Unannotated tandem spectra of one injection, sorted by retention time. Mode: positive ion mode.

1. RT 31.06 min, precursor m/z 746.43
strong (>30%): 622.597 623.498 621.352

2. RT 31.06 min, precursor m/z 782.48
strong (>30%): 722.371 723.489 721.390 598.474
medium (5-30%): 599.515 597.583
weak (<5%): 526.117 478.370 522.564 500.373 465.328 496.443

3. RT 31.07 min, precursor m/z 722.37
strong (>30%): 598.540 599.587
medium (5-30%): 597.510 576.613
weak (<5%): 577.565

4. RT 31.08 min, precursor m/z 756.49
strong (>30%): 500.393 496.455 696.435 478.396 616.412 573.471
medium (5-30%): 634.829 502.410 550.558 633.428 518.440 724.548 494.309 737.823 571.327 501.246 477.399 497.356

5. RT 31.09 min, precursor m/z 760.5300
strong (>30%): 502.337 503.336 496.368 478.463 504.335 497.376 479.310
medium (5-30%): 575.498 576.552 660.989 522.399 577.518 498.446 743.689 581.342 597.184
weak (<5%): 521.346 251.086

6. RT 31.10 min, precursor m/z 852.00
strong (>30%): 833.047 573.438 791.339
medium (5-30%): 792.384 832.204 793.366 667.434 574.439
weak (<5%): 668.406 669.418 834.318

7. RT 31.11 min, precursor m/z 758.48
strong (>30%): 496.336 478.469 502.288 575.586 503.535
medium (5-30%): 574.572 497.306 616.534 740.416 476.304 521.114 479.407 529.216 422.499 282.075

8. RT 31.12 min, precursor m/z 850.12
strong (>30%): 831.266 791.449 780.423 832.330 667.507
medium (5-30%): 789.287 781.554 790.322 635.279 329.123 665.431 833.369
weak (<5%): 549.326 309.053 787.368 265.078 353.231

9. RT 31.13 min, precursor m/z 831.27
strong (>30%): 635.125 285.186 329.124 397.163 813.336 353.032 743.187 571.840 529.414
medium (5-30%): 441.106 572.892 699.247 635.779 313.250 593.338 611.288 264.947 549.223

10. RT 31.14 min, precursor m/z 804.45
strong (>30%): 745.413 744.283 621.469
medium (5-30%): 746.446 620.358 500.206 502.338 544.248 524.344 743.206 622.578 542.328 518.506
weak (<5%): 780.715 619.322 598.837 478.586 653.079

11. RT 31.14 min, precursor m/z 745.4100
strong (>30%): 621.547 620.848
medium (5-30%): 622.380
weak (<5%): 619.495

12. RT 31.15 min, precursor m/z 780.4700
strong (>30%): 721.441 720.555 597.395
medium (5-30%): 722.431 596.386 719.784
weak (<5%): 598.397 595.381

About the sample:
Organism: Picocystis sp.
MS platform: LTQ XL
Preparation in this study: Total lipid extracts of phytoplankton cultures analysed by LC-MS on an LTQ XL in positive ion mode.
This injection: strain: SENEW1; method: LTQ XL, positive mode; extract: total lipid extract
Title: Eukaryotic marine phytoplankton cultures total lipid extracts positive mode
